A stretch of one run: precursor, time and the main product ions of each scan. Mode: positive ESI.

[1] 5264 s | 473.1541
103.0747 : 111
116.9672 : 183
195.0345 : 999
237.0812 : 361
361.1551 : 166
417.2153 : 220

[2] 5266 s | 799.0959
184.0465 : 668
657.6145 : 753
658.6028 : 448
739.5997 : 699
740.6187 : 718
741.6390 : 392
755.5303 : 999
756.5110 : 432
780.6158 : 573
781.6230 : 669

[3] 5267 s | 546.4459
434.2573 : 100
447.3036 : 749
473.4088 : 87
486.2740 : 98
487.5179 : 154
488.3363 : 382
489.2642 : 80
528.4703 : 663
529.4376 : 999
535.6183 : 80

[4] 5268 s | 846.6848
183.9771 : 999
547.4534 : 149
549.4572 : 142
573.4304 : 184
575.5247 : 99
601.4849 : 108
661.6791 : 101
787.4449 : 134
828.7505 : 158
829.7268 : 239

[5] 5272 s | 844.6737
184.0000 : 999
185.0138 : 145
660.8018 : 75
827.7947 : 201
828.8269 : 57

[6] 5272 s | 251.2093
139.1119 : 216
154.0668 : 999
179.0887 : 205
191.0842 : 409
192.1450 : 151
193.0854 : 205
194.1829 : 288
209.0290 : 166
233.1060 : 553
234.0861 : 262

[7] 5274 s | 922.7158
575.5663 : 250
577.5997 : 999
601.5776 : 200
623.6188 : 227
625.6045 : 167
649.5378 : 407
837.6677 : 784
887.8523 : 110
904.8595 : 135
905.7665 : 784

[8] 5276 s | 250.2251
138.0974 : 999
140.0632 : 240
153.1301 : 253
178.1704 : 563
179.1335 : 426
190.1762 : 335
192.1410 : 73
193.1537 : 476
232.1173 : 159
233.1805 : 65

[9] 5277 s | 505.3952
403.4106 : 91
417.3508 : 99
429.2405 : 122
443.4653 : 106
445.2369 : 229
447.2146 : 192
463.1867 : 94
469.0246 : 92
487.3214 : 999
488.3623 : 239

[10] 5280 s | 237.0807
116.9672 : 641
117.9703 : 319
178.1217 : 55
195.0342 : 512
196.0377 : 999

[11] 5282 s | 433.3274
98.9836 : 999
149.0222 : 258
208.9513 : 131
210.9481 : 176

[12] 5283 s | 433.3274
85.0682 : 363
127.0532 : 525
141.0350 : 602
275.0012 : 974
289.0562 : 999
293.1880 : 236
307.1949 : 240
320.8560 : 717
322.8414 : 642
415.2438 : 396

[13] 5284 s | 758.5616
184.0031 : 999
280.9761 : 90
429.0573 : 84
503.0723 : 127
504.1355 : 47
617.6954 : 48
698.6244 : 84
699.5679 : 235
700.4653 : 44
740.4688 : 82

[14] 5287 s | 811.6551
183.9880 : 999
184.9918 : 54
538.5214 : 72
617.9995 : 60
628.5611 : 112
751.4877 : 76
752.5409 : 615
753.5547 : 179
769.5063 : 51
793.7319 : 244

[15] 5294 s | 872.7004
183.9719 : 999
551.5003 : 109
573.5203 : 75
575.4792 : 209
577.6024 : 54
599.4570 : 174
608.4557 : 57
855.6726 : 371

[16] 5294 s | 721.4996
184.0335 : 999
185.0806 : 308
459.2108 : 136
535.5783 : 150
537.5848 : 433
597.5272 : 370
623.5693 : 253
661.6071 : 399
703.6172 : 861
712.9432 : 147

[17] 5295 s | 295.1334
98.0965 : 966
129.9152 : 682
139.1209 : 757
166.9900 : 680
195.0269 : 911
207.0992 : 999
219.8988 : 679
277.2028 : 835
278.2181 : 805

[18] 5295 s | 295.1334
139.1548 : 143
223.1919 : 245
235.1331 : 208
237.0069 : 999
238.1403 : 288
249.1935 : 105
252.2211 : 129
253.1122 : 113
277.1384 : 890
278.0909 : 165

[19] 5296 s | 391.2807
71.0424 : 103
113.0582 : 271
148.9376 : 999
166.9293 : 144
260.9520 : 226
279.0560 : 886
373.3287 : 123

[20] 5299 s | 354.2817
103.0466 : 999
175.0744 : 695
336.2826 : 69
337.1976 : 346

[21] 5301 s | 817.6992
183.9748 : 999
184.9532 : 174
676.5055 : 63
677.6254 : 80
757.6390 : 57
758.4728 : 51
774.5562 : 43
775.6163 : 54
799.6296 : 279
800.7841 : 50

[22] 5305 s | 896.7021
184.0443 : 411
551.5823 : 775
575.5657 : 285
599.5349 : 302
623.6021 : 402
811.6619 : 203
836.7393 : 128
837.5970 : 691
838.7528 : 158
879.8307 : 999

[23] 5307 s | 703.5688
183.9694 : 999
364.2731 : 103
365.3060 : 92
685.5098 : 269

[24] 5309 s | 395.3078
267.1328 : 90
307.2070 : 127
321.1624 : 101
333.2225 : 77
335.2869 : 182
337.1969 : 90
338.0764 : 78
359.3258 : 74
377.3033 : 999
378.3072 : 299

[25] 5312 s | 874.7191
183.9924 : 305
185.0309 : 69
551.4945 : 98
575.5259 : 668
577.5200 : 688
601.5153 : 999
603.5863 : 99
839.7612 : 81
856.7662 : 90
857.7584 : 635

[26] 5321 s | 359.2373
215.1202 : 152
244.1557 : 95
271.1508 : 171
285.1829 : 209
299.1364 : 239
300.2247 : 179
316.1703 : 139
317.0605 : 268
341.2339 : 999
342.1592 : 344

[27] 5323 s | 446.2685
341.8381 : 62
361.3936 : 88
372.2722 : 107
404.2489 : 69
411.2556 : 80
428.2675 : 377
429.4191 : 556
430.1349 : 999
431.1325 : 93
437.8862 : 63

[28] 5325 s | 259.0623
172.1423 : 115
199.2130 : 286
201.1736 : 306
202.1905 : 182
203.0959 : 158
217.0959 : 428
224.1685 : 92
231.2080 : 90
241.1812 : 999
242.2051 : 812

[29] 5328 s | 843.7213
183.9810 : 999
758.5719 : 75
785.7075 : 45
825.8042 : 329

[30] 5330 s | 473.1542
103.0747 : 87
116.9673 : 184
195.0347 : 999
237.0813 : 383
267.1187 : 46
361.1533 : 106
417.2156 : 224

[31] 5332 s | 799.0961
183.9480 : 729
605.0149 : 295
657.5284 : 693
658.6332 : 370
739.4491 : 872
740.5577 : 581
755.4241 : 999
756.5514 : 227
780.6012 : 758
781.6279 : 964

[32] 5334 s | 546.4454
156.1900 : 118
339.2446 : 101
447.2797 : 811
458.2918 : 76
486.4278 : 125
488.2871 : 209
502.2433 : 120
511.2132 : 149
528.3848 : 699
529.3972 : 999

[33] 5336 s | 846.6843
183.9663 : 999
547.5125 : 80
549.5726 : 130
573.5371 : 166
575.5171 : 83
661.7081 : 94
705.6595 : 82
787.6250 : 122
828.7922 : 98
829.7502 : 163

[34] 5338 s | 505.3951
311.2283 : 144
417.9328 : 110
443.4426 : 99
445.1465 : 358
446.1508 : 126
447.3115 : 202
448.4311 : 101
487.4330 : 999
488.3964 : 475
489.3749 : 107

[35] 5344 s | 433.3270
85.0504 : 446
127.0481 : 610
141.0495 : 725
275.1532 : 999
289.0757 : 960
293.0901 : 296
307.1092 : 233
320.8249 : 780
322.8151 : 622
415.2595 : 374

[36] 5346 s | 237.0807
116.9672 : 652
117.9705 : 261
134.9771 : 40
195.0344 : 574
196.0378 : 999

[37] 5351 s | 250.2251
138.0713 : 999
153.1474 : 313
178.1191 : 463
179.0720 : 340
190.0785 : 246
192.1595 : 48
193.1130 : 480
208.1422 : 62
232.2114 : 172
233.1566 : 137

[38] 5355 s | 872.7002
183.9704 : 999
184.8725 : 43
551.5656 : 95
573.4579 : 43
575.4945 : 143
577.6174 : 40
599.5200 : 131
854.7836 : 54
855.7926 : 325

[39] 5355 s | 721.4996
184.0083 : 999
185.0463 : 261
537.5916 : 291
597.5714 : 565
633.5250 : 152
647.4385 : 170
661.4933 : 333
663.6141 : 140
703.6344 : 556
704.5459 : 140

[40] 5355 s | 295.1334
117.0998 : 623
126.9112 : 625
139.1209 : 847
147.8451 : 496
147.8498 : 485
192.1577 : 636
238.2128 : 582
253.0973 : 682
277.1925 : 999

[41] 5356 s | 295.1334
207.1364 : 114
222.1922 : 178
223.1683 : 145
235.2108 : 221
237.0720 : 951
238.2405 : 257
253.1764 : 128
267.2215 : 114
277.1848 : 999
278.2427 : 202

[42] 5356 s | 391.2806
71.0979 : 142
113.0850 : 332
148.9687 : 923
166.9784 : 176
261.0102 : 199
279.1008 : 999
331.2323 : 48
373.3434 : 109
374.2750 : 44

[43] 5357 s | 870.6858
183.9910 : 999
523.5199 : 45
551.5579 : 74
573.4868 : 63
597.5288 : 64
685.6577 : 67
811.7119 : 108
853.4635 : 271

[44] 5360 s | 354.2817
103.0560 : 999
175.0904 : 698
336.3873 : 73
337.2301 : 299

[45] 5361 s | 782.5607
184.0137 : 399
599.5021 : 168
641.6812 : 64
723.5082 : 999
724.5543 : 155
764.6606 : 49

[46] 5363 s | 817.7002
183.9773 : 999
184.9722 : 142
186.1805 : 48
677.6010 : 64
758.6157 : 57
759.4979 : 45
774.5850 : 46
799.6771 : 180
800.5406 : 51
817.6882 : 107

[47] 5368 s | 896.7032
183.9787 : 400
551.4951 : 922
575.5657 : 235
599.5482 : 405
623.5575 : 334
713.7444 : 124
811.5796 : 275
836.6155 : 140
837.6530 : 841
879.7531 : 999

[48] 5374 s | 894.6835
184.0703 : 40
711.6461 : 169
809.7562 : 41
835.6637 : 999
836.6388 : 103
877.7487 : 54

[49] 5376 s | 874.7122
183.9803 : 325
185.0065 : 95
575.4881 : 691
576.6523 : 119
577.5262 : 645
601.5087 : 999
839.6495 : 112
856.7327 : 82
857.7488 : 751
874.7245 : 92

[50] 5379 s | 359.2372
137.0632 : 133
205.1628 : 165
211.1272 : 149
271.1451 : 266
299.2508 : 346
302.2175 : 257
303.2484 : 153
317.0688 : 156
341.2162 : 999
342.2399 : 453

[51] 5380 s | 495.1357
259.0629 : 999
327.0751 : 75
383.1378 : 259
439.1996 : 375

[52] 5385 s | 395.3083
208.9801 : 77
307.1026 : 139
321.2353 : 147
335.1532 : 402
336.1040 : 93
337.0868 : 134
338.1955 : 77
359.3397 : 86
377.2846 : 999
378.3406 : 391

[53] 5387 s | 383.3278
163.0483 : 129
247.1680 : 361
253.1282 : 114
271.1420 : 97
308.9958 : 82
323.2566 : 212
325.2166 : 114
327.0345 : 285
365.2305 : 999
366.2600 : 143

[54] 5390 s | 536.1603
149.0438 : 491
167.0542 : 171
223.0623 : 96
281.0490 : 513
299.0596 : 999
344.9741 : 215
359.0260 : 152
415.0340 : 413
417.8541 : 148
476.8676 : 148

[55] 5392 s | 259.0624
146.9744 : 116
156.8849 : 244
173.1069 : 117
199.1064 : 142
200.1485 : 123
202.1406 : 202
216.1617 : 123
216.9826 : 233
241.0843 : 999
242.1721 : 343

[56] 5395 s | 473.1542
103.0748 : 61
116.9673 : 365
134.9773 : 44
195.0346 : 999
237.0817 : 99
267.1184 : 44
305.0922 : 75
361.1540 : 149
417.2154 : 72

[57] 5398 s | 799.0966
183.9891 : 384
605.1660 : 224
657.6743 : 537
658.5648 : 239
739.6577 : 999
740.6362 : 225
755.4902 : 487
756.5651 : 238
780.6611 : 316
781.7883 : 496

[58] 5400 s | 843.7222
184.0106 : 999
758.5804 : 59
783.6079 : 45
825.7242 : 263
826.8522 : 42

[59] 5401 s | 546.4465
156.0965 : 102
310.1392 : 114
386.9454 : 102
447.3113 : 759
486.2432 : 186
488.4339 : 176
510.4797 : 124
511.3380 : 108
528.4006 : 501
529.3531 : 999

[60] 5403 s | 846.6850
183.9716 : 999
184.9884 : 50
549.5121 : 146
573.5678 : 109
575.6247 : 91
601.5421 : 63
705.6836 : 43
787.6616 : 80
828.7935 : 86
829.7806 : 96

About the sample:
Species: Mus musculus
Study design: Lipidomics of mouse lungs during normal postnatal development, comparing post-natal day 7, day 14 and adult animals. Lipid fractions from a modified Folch extraction were analysed by LC-MS/MS.
Strain: C57BL/6J
Method: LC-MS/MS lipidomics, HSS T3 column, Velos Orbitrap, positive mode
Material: lung
Project: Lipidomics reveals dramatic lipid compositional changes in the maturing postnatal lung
